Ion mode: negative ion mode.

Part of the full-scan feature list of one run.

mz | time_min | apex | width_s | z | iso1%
1295.565 | 5.71 | 2.0e3 | 4 | 1 | 77
1249.561 | 5.71 | 1.3e3 | 4 | 1 | 83
631.247 | 5.71 | 1.2e3 | 4 | 1 | 40
775.327 | 5.71 | 9.3e2 | 5 | 1 | 49
911.402 | 5.71 | 8.8e2 | 4 | 1 | 45
1205.485 | 5.71 | 6.8e2 | 6 | 1 | 71
703.202 | 5.71 | 5.3e2 | 5 | 1 | 41
663.274 | 5.71 | 4.9e2 | 6 | 1 | 39
1280.537 | 5.71 | 4.5e2 | 4 | 1 | 85
1087.451 | 5.71 | 3.8e2 | 4 | - | -
1159.441 | 5.71 | 3.3e2 | 4 | 1 | 62
1298.562 | 5.71 | 2.9e2 | 4 | - | -
790.171 | 5.71 | 1.8e2 | 4 | - | -
746.192 | 5.71 | 1.8e2 | 6 | - | -
1425.579 | 5.71 | 1.5e2 | 4 | - | -
657.188 | 5.71 | 1.5e2 | 8 | - | -
1237.527 | 5.71 | 1.4e2 | 4 | - | -
1351.494 | 5.71 | 1.3e2 | 5 | - | -
555.124 | 5.71 | 1.3e2 | 6 | - | -
787.161 | 5.71 | 1.3e2 | 9 | - | -
1132.483 | 5.71 | 1.2e2 | 6 | 1 | 57
660.213 | 5.71 | 1.2e2 | 5 | - | -
329.118 | 5.71 | 1.1e2 | 6 | - | -
788.192 | 5.71 | 9.2e1 | 8 | - | -
600.091 | 5.71 | 8.9e1 | 5 | - | -
1005.359 | 5.71 | 8.8e1 | 11 | - | -
702.200 | 5.71 | 8.7e1 | 4 | - | -
662.244 | 5.71 | 8.6e1 | 17 | - | -
1189.451 | 5.71 | 8.6e1 | 4 | - | -
687.170 | 5.71 | 8.1e1 | 9 | - | -
695.262 | 5.71 | 7.9e1 | 5 | - | -
743.183 | 5.71 | 7.8e1 | 5 | - | -
679.268 | 5.71 | 7.8e1 | 15 | - | -
729.171 | 5.71 | 7.5e1 | 6 | - | -
750.195 | 5.71 | 7.4e1 | 7 | - | -
598.095 | 5.71 | 7.4e1 | 7 | - | -
776.148 | 5.71 | 6.9e1 | 7 | - | -
636.277 | 5.71 | 6.8e1 | 6 | - | -
1201.457 | 5.71 | 6.5e1 | 12 | - | -
587.253 | 5.73 | 3.8e2 | 3 | 1 | 43
